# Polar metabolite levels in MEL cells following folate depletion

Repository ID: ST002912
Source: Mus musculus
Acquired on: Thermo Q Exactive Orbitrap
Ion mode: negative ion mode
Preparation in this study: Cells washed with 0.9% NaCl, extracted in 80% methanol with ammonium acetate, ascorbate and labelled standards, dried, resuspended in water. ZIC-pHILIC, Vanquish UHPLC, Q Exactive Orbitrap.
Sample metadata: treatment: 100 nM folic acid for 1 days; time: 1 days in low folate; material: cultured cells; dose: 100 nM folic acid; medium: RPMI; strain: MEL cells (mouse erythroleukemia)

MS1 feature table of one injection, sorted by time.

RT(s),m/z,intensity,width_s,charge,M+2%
691,157.051,3.2e4,35,-,-
691,99.020,2.9e4,44,-,-
691,316.982,2.8e4,9,-,-
693,402.012,3.4e5,16,1,-
693,490.050,6.3e4,14,-,-
693,125.025,6.1e4,54,-,-
693,233.530,5.1e4,9,-,-
693,154.015,4.5e4,243,-,-
693,107.934,4.2e4,42,-,-
693,393.050,4.2e4,42,-,-
693,305.053,4.0e4,12,-,-
693,123.057,3.7e4,33,-,-
693,138.942,3.7e4,33,-,-
693,257.968,3.7e4,30,-,-
693,217.036,3.5e4,19,-,-
693,164.984,3.2e4,19,-,-
693,277.145,3.0e4,14,-,-
693,235.992,2.8e4,9,-,-
693,112.936,2.8e4,26,-,-
693,220.179,2.6e4,9,-,-
693,337.043,2.3e4,9,-,-
696,289.069,3.1e5,12,-,-
696,157.087,6.2e4,220,-,-
696,271.058,5.5e4,14,-,-
696,206.031,5.4e4,23,-,-
696,338.067,5.1e4,21,-,-
696,156.067,4.7e4,56,-,-
696,441.182,3.9e4,30,-,-
696,288.132,3.7e4,12,-,-
696,144.031,3.7e4,44,-,-
696,235.046,2.7e4,14,-,-
696,112.004,2.6e4,19,-,-
696,182.029,2.6e4,9,-,-
696,221.155,2.6e4,35,-,-
698,368.057,2.5e5,35,1,-
698,226.997,1.3e5,33,-,-
698,232.925,1.1e5,47,-,-
698,359.044,1.0e5,35,-,-
698,261.073,9.8e4,12,-,-
698,170.997,9.1e4,44,-,-
698,173.958,7.1e4,58,-,-
698,349.043,7.1e4,47,-,-
698,189.005,5.3e4,40,-,-
698,136.965,5.2e4,12,-,-
698,127.898,5.1e4,58,-,-
698,174.955,4.7e4,44,-,-
698,487.202,4.5e4,42,-,-
698,243.063,4.4e4,9,-,-
698,173.083,3.9e4,23,-,-
698,174.963,3.5e4,23,-,-
698,201.136,3.2e4,14,-,-
698,328.060,3.1e4,19,-,-
698,189.041,3.0e4,37,-,-
698,175.102,2.6e4,23,-,-
698,201.022,2.4e4,16,-,-
701,144.976,1.7e5,394,-,-
701,175.017,1.0e5,28,-,-
701,154.948,8.1e4,54,-,-
701,254.016,7.6e4,33,-,-
701,294.050,5.7e4,37,-,-
701,431.101,5.6e4,19,-,-
701,142.999,5.0e4,44,-,-
701,208.935,5.0e4,28,-,-
701,386.067,4.9e4,33,-,-
701,468.960,4.0e4,33,-,-
701,158.945,3.5e4,21,-,-
701,341.074,3.0e4,12,-,-
703,351.058,4.1e5,28,1,-
703,118.999,2.7e5,16,-,-
703,78.959,1.5e5,7,-,-
703,175.032,8.8e4,23,-,-
703,149.009,6.1e4,16,-,-
703,188.940,5.8e4,33,-,-
703,132.868,5.4e4,21,-,-
703,159.067,3.9e4,47,-,-
703,336.900,3.8e4,35,-,-
703,382.066,3.6e4,16,-,-
703,197.007,3.3e4,23,-,-
703,214.833,3.3e4,14,-,-
703,295.032,3.2e4,12,-,-
703,117.056,2.9e4,26,-,-
703,228.933,2.8e4,12,-,-
703,200.987,2.5e4,12,-,-
703,515.233,2.4e4,30,-,-
703,358.048,2.3e4,19,-,-
705,175.033,9.1e4,28,-,-
705,258.922,8.4e4,40,-,-
705,194.906,6.9e4,37,-,-
705,238.021,4.9e4,30,-,-
705,250.948,4.8e4,42,-,-
705,300.048,4.4e4,16,-,-
705,125.036,3.8e4,23,-,-
705,160.062,3.7e4,37,-,-
705,222.916,3.2e4,19,-,-
705,204.914,2.7e4,14,-,-
705,153.031,2.6e4,21,-,-
705,116.935,2.3e4,14,-,-
708,244.471,1.3e5,16,-,-
708,122.968,1.2e5,56,-,-
708,125.900,9.7e4,16,-,-
708,389.986,8.6e4,33,-,-
708,171.067,7.1e4,253,-,-
708,501.218,5.3e4,28,-,-
708,135.045,4.6e4,44,-,-
708,116.929,4.4e4,51,-,-
708,288.085,4.3e4,21,-,-
708,87.045,4.1e4,49,-,-
708,364.986,4.0e4,14,-,-
708,276.933,3.7e4,30,-,-
708,208.987,3.7e4,30,-,-
708,163.062,3.6e4,51,-,-
708,315.002,3.6e4,30,-,-
708,104.036,2.6e4,23,-,-
708,102.028,2.3e4,16,-,-
709,509.934,4.8e4,14,1,30
710,487.953,4.5e5,14,1,17
710,390.983,3.3e5,33,1,-
710,252.478,3.2e5,14,2,-
710,386.018,2.8e5,16,-,-
710,356.977,1.6e5,28,-,-
710,187.025,1.3e5,16,-,-
710,253.003,1.1e5,35,-,-
710,143.035,7.3e4,21,-,-
710,274.057,4.5e4,12,-,-
710,355.981,4.1e4,23,-,-
710,407.987,4.0e4,14,-,-
710,342.096,3.7e4,12,-,-
710,253.477,3.5e4,12,-,-
710,154.960,3.2e4,35,-,-
710,521.941,3.2e4,9,-,-
710,380.545,3.2e4,12,-,-
710,114.952,3.2e4,23,-,-
710,242.962,2.9e4,26,-,-
712,343.009,4.9e5,14,1,-
712,78.959,3.9e5,12,-,-
712,312.009,2.8e5,33,-,-
712,338.006,1.2e5,37,-,-
712,405.074,1.1e5,14,-,-
712,175.018,8.4e4,35,-,-
712,210.034,7.7e4,37,-,-
712,306.051,6.7e4,19,-,-
712,256.978,6.6e4,14,-,-
712,226.943,6.3e4,12,-,-
712,166.044,4.7e4,44,-,-
712,278.003,4.4e4,28,-,-
712,177.041,3.8e4,40,-,-
712,170.978,3.8e4,12,-,-
712,315.009,3.7e4,28,-,-
712,127.052,3.7e4,40,-,-
712,147.067,3.6e4,44,-,-
712,667.068,3.2e4,14,-,-
712,139.052,2.9e4,19,-,-
712,677.096,2.8e4,12,-,-
712,238.128,2.7e4,19,-,-
712,175.087,2.4e4,40,-,-
712,658.115,2.3e4,9,-,-
715,617.156,5.4e5,16,1,9
715,452.084,4.1e5,14,1,-
715,244.953,3.9e5,12,-,-
715,306.571,3.7e5,16,2,-
715,633.131,3.6e5,14,1,7
715,308.073,2.9e5,16,2,-
715,236.024,2.7e5,14,-,-
715,306.068,2.3e5,12,1,-
715,225.538,2.0e5,12,-,-
715,322.931,1.5e5,12,-,-
715,359.004,1.0e5,14,-,-
715,314.006,7.5e4,30,-,-
715,636.135,7.1e4,12,-,-
715,152.535,6.2e4,30,-,-
715,203.057,5.4e4,35,-,-
715,649.100,5.2e4,14,-,-
715,639.139,4.2e4,12,-,-
715,267.037,3.2e4,14,-,-
715,155.072,2.8e4,19,-,-
715,137.987,2.8e4,12,-,-
715,82.030,2.5e4,14,-,-
717,275.089,1.8e5,14,-,-
717,655.113,9.5e4,14,-,-
717,239.141,4.5e4,61,-,-
717,94.984,3.7e4,14,-,-
717,233.155,3.2e4,23,-,-
717,323.063,3.2e4,19,-,-
717,235.171,2.5e4,9,-,-
719,293.535,2.1e5,14,2,-
719,278.999,1.4e5,42,-,-
719,175.034,7.6e4,16,-,-
719,188.021,5.2e4,58,-,-
719,126.020,4.9e4,47,-,-
719,113.000,4.9e4,233,-,-
719,72.970,3.7e4,51,-,-
719,118.051,3.4e4,42,-,-
719,610.061,3.4e4,12,-,-
719,158.010,3.1e4,28,-,-
719,140.979,2.4e4,12,-,-
719,235.122,2.4e4,12,-,-
719,170.083,2.2e4,23,-,-
722,261.073,3.8e5,16,1,-
722,281.016,2.3e5,12,-,-
722,232.010,1.3e5,28,-,-
